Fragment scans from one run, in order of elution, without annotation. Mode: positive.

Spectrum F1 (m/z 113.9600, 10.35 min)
low, below 8%: m/z 55.9350 62.0242 71.9298 100.0063 100.0245
mid, 8-33%: m/z 72.9375 80.0347 90.0009 90.9479 91.0011 96.0809 99.0061
high, above 33% of base peak: m/z 71.0295

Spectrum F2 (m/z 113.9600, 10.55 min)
low, below 8%: m/z 55.9350 62.0243 71.9296 100.0061 100.0244
mid, 8-33%: m/z 72.9375 80.0346 90.0008 90.9478 91.0010 96.0810 99.0061
high, above 33% of base peak: m/z 71.0294

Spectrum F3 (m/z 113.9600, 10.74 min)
low, below 8%: m/z 55.9349 62.0243 70.0656 71.9296 72.0811 90.9478 99.0061 100.0060 100.0244
mid, 8-33%: m/z 72.9375 80.0346 90.0009 91.0010 96.0808
high, above 33% of base peak: m/z 71.0295

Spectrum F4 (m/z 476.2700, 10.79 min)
low, below 8%: m/z 50.9970 165.1293 220.0460 230.9343 258.2864 315.9807 449.2272
mid, 8-33%: m/z 119.0859 120.9666 195.0040 415.2237
high, above 33% of base peak: m/z 313.2732 433.2346

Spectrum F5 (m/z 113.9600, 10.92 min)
low, below 8%: m/z 55.9349 62.0244 69.0704 71.9297 72.0812 79.0545 90.9480 96.0808 99.0061 100.0059 100.0243
mid, 8-33%: m/z 72.9375 80.0347 90.0009 91.0011
high, above 33% of base peak: m/z 71.0295

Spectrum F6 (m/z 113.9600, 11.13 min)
low, below 8%: m/z 62.0243 71.9297 72.0810 79.0545 81.9961 90.9480 91.9998 96.0810 99.0061 100.0060 100.0245
mid, 8-33%: m/z 55.9350 72.9375 80.0346 90.0009 91.0011
high, above 33% of base peak: m/z 71.0295

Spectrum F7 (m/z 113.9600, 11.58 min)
low, below 8%: m/z 55.9348 62.0244 71.9296 90.9478 96.0808 99.0060 100.0245
mid, 8-33%: m/z 72.9374 80.0346 90.0008 91.0010 100.0060
high, above 33% of base peak: m/z 71.0294

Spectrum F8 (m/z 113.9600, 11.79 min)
low, below 8%: m/z 55.9350 62.0243 71.9297 72.0813 73.0764 90.9479 91.9996 96.0810 100.0060 100.0244
mid, 8-33%: m/z 72.9375 80.0346 90.0009 91.0011 99.0061
high, above 33% of base peak: m/z 71.0295

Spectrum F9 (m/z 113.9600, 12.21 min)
low, below 8%: m/z 55.9350 62.0243 71.9296 81.9960 91.9997 96.0809 100.0245 113.9638
mid, 8-33%: m/z 72.9375 80.0346 90.0008 90.9478 91.0010 99.0062 100.0060
high, above 33% of base peak: m/z 71.0294

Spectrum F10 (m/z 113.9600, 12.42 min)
low, below 8%: m/z 55.9349 62.0241 71.9296 81.9962 96.0807 100.0060 100.0243 113.9637
mid, 8-33%: m/z 72.9374 80.0346 90.0009 90.9478 91.0010 99.0062
high, above 33% of base peak: m/z 71.0295

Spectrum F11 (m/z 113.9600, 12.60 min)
low, below 8%: m/z 55.9350 62.0243 71.9295 73.0764 96.0809 100.0244 108.9585 113.9639
mid, 8-33%: m/z 72.9375 80.0347 90.0009 90.9478 91.0010 99.0061 100.0061
high, above 33% of base peak: m/z 71.0295

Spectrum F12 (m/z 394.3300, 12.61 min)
low, below 8%: m/z 62.0047 94.0864 184.0723 267.2751 335.1363
high, above 33% of base peak: m/z 227.2012 394.3291

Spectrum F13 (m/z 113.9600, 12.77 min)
low, below 8%: m/z 55.9349 62.0244 71.9297 79.0544 96.0809 100.0059 100.0243 113.9639
mid, 8-33%: m/z 72.9375 80.0346 90.0008 90.9478 91.0009 99.0060
high, above 33% of base peak: m/z 71.0295

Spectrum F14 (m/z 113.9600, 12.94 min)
low, below 8%: m/z 55.9350 62.0241 71.9298 81.9961 90.9477 91.9997 96.0809 100.0060 100.0244 113.9636
mid, 8-33%: m/z 72.9375 80.0346 90.0008 91.0010 99.0062
high, above 33% of base peak: m/z 71.0295

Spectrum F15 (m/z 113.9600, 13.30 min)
low, below 8%: m/z 55.9349 62.0242 71.9297 81.9962 91.9998 96.0808 100.0244 108.9581 113.9638
mid, 8-33%: m/z 72.9375 80.0346 90.0008 90.9478 91.0009 99.0060 100.0060
high, above 33% of base peak: m/z 71.0295

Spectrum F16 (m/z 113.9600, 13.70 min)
low, below 8%: m/z 55.9348 62.0242 91.9997 96.0809 100.0242 113.9640
mid, 8-33%: m/z 71.9297 72.9374 80.0346 90.9478 99.0061 100.0059
high, above 33% of base peak: m/z 71.0294 90.0009 91.0009

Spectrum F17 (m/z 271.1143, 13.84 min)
mid, 8-33%: m/z 84.9602
high, above 33% of base peak: m/z 271.1159

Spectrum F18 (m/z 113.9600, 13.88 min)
low, below 8%: m/z 55.9349 59.0609 62.0243 71.9298 72.0812 90.9478 91.9997 100.0245 113.9638
mid, 8-33%: m/z 72.9375 80.0346 90.0009 91.0009 99.0061 100.0060
high, above 33% of base peak: m/z 71.0295

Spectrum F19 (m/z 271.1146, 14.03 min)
mid, 8-33%: m/z 248.9009
high, above 33% of base peak: m/z 271.1157

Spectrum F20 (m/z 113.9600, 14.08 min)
low, below 8%: m/z 55.9349 62.0243 73.0764 90.9477 96.0809 100.0246 113.9638
mid, 8-33%: m/z 71.9296 72.9375 80.0346 90.0009 91.0009 99.0061 100.0059
high, above 33% of base peak: m/z 71.0295

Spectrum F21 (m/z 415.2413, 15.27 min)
low, below 8%: m/z 90.9768 116.9865 135.0803 137.8664 149.0118 255.8436 314.2096 332.2198 354.8885
mid, 8-33%: m/z 120.0892 295.1942 369.2318 415.2409
high, above 33% of base peak: m/z 119.0857 313.2047 331.2150

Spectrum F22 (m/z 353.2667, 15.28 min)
low, below 8%: m/z 80.9480 90.9767 146.8699
mid, 8-33%: m/z 230.1397
high, above 33% of base peak: m/z 353.2661

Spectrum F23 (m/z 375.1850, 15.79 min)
low, below 8%: m/z 55.9349 90.9477 90.9769 238.0635 255.0679 256.0749 269.0829 277.0869 291.1033 295.0983 326.7457 332.1429 333.1496 375.1856
mid, 8-33%: m/z 275.0727 278.0974 335.1651
high, above 33% of base peak: m/z 334.1593

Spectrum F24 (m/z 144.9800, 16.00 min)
low, below 8%: m/z 59.0608 81.0145 84.9598 85.0398 90.0196 116.9719 118.9674 122.0193 144.9822
mid, 8-33%: m/z 62.9295 103.9556
high, above 33% of base peak: m/z 121.9662

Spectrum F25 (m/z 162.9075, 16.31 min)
mid, 8-33%: m/z 55.9350 66.9255 72.9375 102.9704 116.9658 125.9877 128.9508 131.9750 158.9616
high, above 33% of base peak: m/z 84.9599 105.0338 113.9639 121.0166 139.9824

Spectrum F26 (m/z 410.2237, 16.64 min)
low, below 8%: m/z 80.9481 107.9508 128.9636 132.9587 143.9879 271.0983 310.1609
mid, 8-33%: m/z 55.9352 71.9298 72.9376 90.9476 113.9759 129.9714 131.9748 131.9872 133.9667 151.9771 185.9981 188.0130 240.0820 364.1930
high, above 33% of base peak: m/z 113.9639

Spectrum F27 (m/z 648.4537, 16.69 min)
mid, 8-33%: m/z 71.9296 73.9453 115.9557 128.9639 133.9663 142.0077 147.9820 185.9983 201.9926 311.1645 342.1489 347.1874
high, above 33% of base peak: m/z 55.9349 72.9375 90.9478 113.9763 129.9714 131.9870 151.9767 188.0128 310.1584 329.1790

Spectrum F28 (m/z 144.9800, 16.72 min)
low, below 8%: m/z 59.0609 81.0145 84.9599 85.0398 116.9721 118.9677 144.9824
mid, 8-33%: m/z 62.9295 103.9557
high, above 33% of base peak: m/z 121.9663

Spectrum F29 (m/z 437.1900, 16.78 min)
low, below 8%: m/z 55.9351 80.9475 113.9640 128.8843 131.9745 138.9892 151.9780 223.8873 228.0039 300.1792
mid, 8-33%: m/z 141.9587 159.9693
high, above 33% of base peak: m/z 437.1941

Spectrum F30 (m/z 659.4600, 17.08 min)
low, below 8%: m/z 55.9349 71.9299 72.9375 75.9821 90.9481 91.9248 129.9714 133.9653 185.7888 227.1997 251.0727 295.1372 408.9034 465.1139
mid, 8-33%: m/z 238.0650 252.0807 256.0746 269.0850 270.0919 334.1591 337.1770
high, above 33% of base peak: m/z 336.1743

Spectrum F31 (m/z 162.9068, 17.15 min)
mid, 8-33%: m/z 63.0873 65.0294 67.9368 91.9787 112.8515 113.9640 114.9562 116.0715 121.1593 139.0269 150.8323
high, above 33% of base peak: m/z 84.9600 105.0337 121.0161 139.9819

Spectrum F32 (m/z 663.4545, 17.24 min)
low, below 8%: m/z 415.2636 523.4438
mid, 8-33%: m/z 57.0704 496.2686 549.7451 607.3915
high, above 33% of base peak: m/z 327.0783 383.1421 439.2040 495.2670 551.3273

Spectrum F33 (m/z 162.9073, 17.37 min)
mid, 8-33%: m/z 84.9599 113.9637 139.9822 140.0816 145.0650
high, above 33% of base peak: m/z 105.0335 121.0164 139.0268

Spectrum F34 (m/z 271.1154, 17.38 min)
low, below 8%: m/z 60.0447 71.0859 95.0857
mid, 8-33%: m/z 57.0704 191.9965
high, above 33% of base peak: m/z 271.1153

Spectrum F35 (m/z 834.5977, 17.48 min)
low, below 8%: m/z 61.0519 67.0547 81.0700 139.8806 146.9823 157.9298 254.2480 265.2720 282.2792 353.2957 474.4653 582.0358 760.2170
mid, 8-33%: m/z 86.0965 224.2378 237.2402 252.2687 492.4770
high, above 33% of base peak: m/z 184.0736 236.2376 264.2686

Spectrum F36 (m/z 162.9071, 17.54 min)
mid, 8-33%: m/z 52.9061 52.9210 64.0213 84.9601 88.9963 112.9670 121.0763 123.0785 139.0269 139.9823
high, above 33% of base peak: m/z 105.0337 121.0163

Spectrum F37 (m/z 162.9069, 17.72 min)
mid, 8-33%: m/z 54.9820 80.0605 122.0713 139.0267 144.8791
high, above 33% of base peak: m/z 105.0337 121.0161

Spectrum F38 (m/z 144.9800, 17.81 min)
low, below 8%: m/z 59.0609 85.0398 116.9721 144.9823
mid, 8-33%: m/z 62.9295 103.9556
high, above 33% of base peak: m/z 121.9663

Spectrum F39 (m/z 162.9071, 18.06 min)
mid, 8-33%: m/z 72.9386 139.9828
high, above 33% of base peak: m/z 105.0336 121.0165 122.0718 139.0270

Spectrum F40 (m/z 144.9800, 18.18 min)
low, below 8%: m/z 59.0609 85.0398 116.9720 118.9675 144.9824
mid, 8-33%: m/z 62.9295 103.9557
high, above 33% of base peak: m/z 121.9663

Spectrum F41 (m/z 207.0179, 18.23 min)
low, below 8%: m/z 80.9480 83.0606 102.9709 116.9728 124.0875 148.0875 149.0603 156.9920 166.0983 190.0979
mid, 8-33%: m/z 84.9600 133.9748 143.9969 165.1138 165.9916 184.0014
high, above 33% of base peak: m/z 115.9643

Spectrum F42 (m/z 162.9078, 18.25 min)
mid, 8-33%: m/z 113.9640 116.9724 121.0763 122.0718 134.9859 139.0267
high, above 33% of base peak: m/z 90.9768 105.0335 121.0164

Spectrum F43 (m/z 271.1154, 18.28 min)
low, below 8%: m/z 51.9508 79.8820 95.0855 186.8375 225.1109 230.1397 240.1954
high, above 33% of base peak: m/z 271.1151

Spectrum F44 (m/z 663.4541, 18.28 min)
low, below 8%: m/z 50.0031 171.1616 184.0735 337.3378 359.7643 416.8541 562.7793 653.3702
mid, 8-33%: m/z 57.0706 327.0788 440.2074 496.2735 607.3909
high, above 33% of base peak: m/z 383.1420 439.2035 495.2662 551.3253

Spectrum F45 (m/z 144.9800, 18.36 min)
low, below 8%: m/z 59.0608 85.0398 116.9720 144.9823
mid, 8-33%: m/z 62.9295 103.9556
high, above 33% of base peak: m/z 121.9662

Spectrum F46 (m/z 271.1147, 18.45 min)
low, below 8%: m/z 87.9846 94.0397 95.0854 148.0875 191.9963 225.1119 232.7874
high, above 33% of base peak: m/z 271.1151

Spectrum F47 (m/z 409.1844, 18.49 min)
low, below 8%: m/z 55.0548 81.0704 86.0966 89.0421 89.0595 173.1195 226.8936
mid, 8-33%: m/z 59.9908 184.0732 204.0877 264.2680
high, above 33% of base peak: m/z 57.0704 116.0529 172.1156

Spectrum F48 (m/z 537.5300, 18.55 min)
low, below 8%: m/z 70.0471 85.0286 255.8429 268.3224 282.3070 283.2825 300.3081 313.6726
mid, 8-33%: m/z 281.2951 299.3060
high, above 33% of base peak: m/z 282.2784

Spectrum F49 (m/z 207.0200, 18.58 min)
low, below 8%: m/z 73.0650 80.9480 102.9701 116.9727 124.0876 125.9864 148.0868 149.0597 156.9906 166.0981 190.0977
mid, 8-33%: m/z 84.9598 133.9747 143.9968 165.1140 165.9911 184.0015
high, above 33% of base peak: m/z 115.9642

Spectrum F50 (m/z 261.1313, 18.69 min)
low, below 8%: m/z 58.0657 81.8730 90.9768 115.1512 130.8701 244.2421
mid, 8-33%: m/z 194.0113
high, above 33% of base peak: m/z 261.1315

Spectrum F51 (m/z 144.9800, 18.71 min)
low, below 8%: m/z 59.0608 85.0398 144.9823
mid, 8-33%: m/z 62.9294 103.9556
high, above 33% of base peak: m/z 121.9662

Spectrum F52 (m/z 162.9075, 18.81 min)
mid, 8-33%: m/z 59.9354 104.8575 113.9638 119.9074 158.2057
high, above 33% of base peak: m/z 90.9769 105.0337 121.0163 139.0267

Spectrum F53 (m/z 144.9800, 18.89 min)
low, below 8%: m/z 59.0609 85.0398 144.9823
mid, 8-33%: m/z 62.9295 103.9556
high, above 33% of base peak: m/z 121.9662

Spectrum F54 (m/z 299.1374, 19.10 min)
low, below 8%: m/z 50.0434 82.9453 89.0602 99.1202 100.0605 284.1148
mid, 8-33%: m/z 80.9480 90.9767 162.9974 184.8895 271.1448
high, above 33% of base peak: m/z 299.1385

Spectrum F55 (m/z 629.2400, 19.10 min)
low, below 8%: m/z 167.0550 224.0643 286.0110 300.0591 332.1048 344.1099 357.0668 359.0264 371.3487 372.1042 513.6619
mid, 8-33%: m/z 73.0471 223.0642 225.0431 285.0101 299.0613 343.1046 356.0695 371.1015
high, above 33% of base peak: m/z 91.0574 331.1024 355.0701

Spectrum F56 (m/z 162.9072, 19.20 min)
mid, 8-33%: m/z 63.8845 153.8450
high, above 33% of base peak: m/z 90.9766 105.0336 121.0161 122.0711 139.0272

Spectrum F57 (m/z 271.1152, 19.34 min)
low, below 8%: m/z 57.0705 81.0440 122.8988 124.0872 135.0030 148.0875 230.1407 244.9463
high, above 33% of base peak: m/z 271.1152

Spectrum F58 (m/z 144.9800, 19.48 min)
low, below 8%: m/z 85.0398 144.9823
mid, 8-33%: m/z 62.9295 103.9556
high, above 33% of base peak: m/z 121.9662

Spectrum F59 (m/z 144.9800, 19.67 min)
low, below 8%: m/z 85.0398 116.9720 144.9823
mid, 8-33%: m/z 62.9295 103.9556
high, above 33% of base peak: m/z 121.9662

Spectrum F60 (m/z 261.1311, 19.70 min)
low, below 8%: m/z 59.9677 71.9619 80.9482 90.0075 90.9767 107.9670 176.0004
mid, 8-33%: m/z 58.0656 194.0114
high, above 33% of base peak: m/z 261.1313

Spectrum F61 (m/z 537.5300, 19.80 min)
low, below 8%: m/z 59.0150 83.0853 83.8936 84.9552 163.9652 264.2691 278.3476 283.2815 511.5097
mid, 8-33%: m/z 281.2952 299.3051
high, above 33% of base peak: m/z 282.2789

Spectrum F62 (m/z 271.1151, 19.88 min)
low, below 8%: m/z 57.0227 58.9797 64.9778 124.0866 148.0873 225.1119 230.1388
mid, 8-33%: m/z 135.0029
high, above 33% of base peak: m/z 271.1150

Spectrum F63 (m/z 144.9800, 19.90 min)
low, below 8%: m/z 85.0398 116.9720 144.9823
mid, 8-33%: m/z 62.9295 103.9556
high, above 33% of base peak: m/z 121.9662

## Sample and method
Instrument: Q-Exactive plus
Dose: 0.25 relative concentration
Method: MS1 resolution 17K, TOP8
Run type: standard
Material: NIST standard mixture
Project: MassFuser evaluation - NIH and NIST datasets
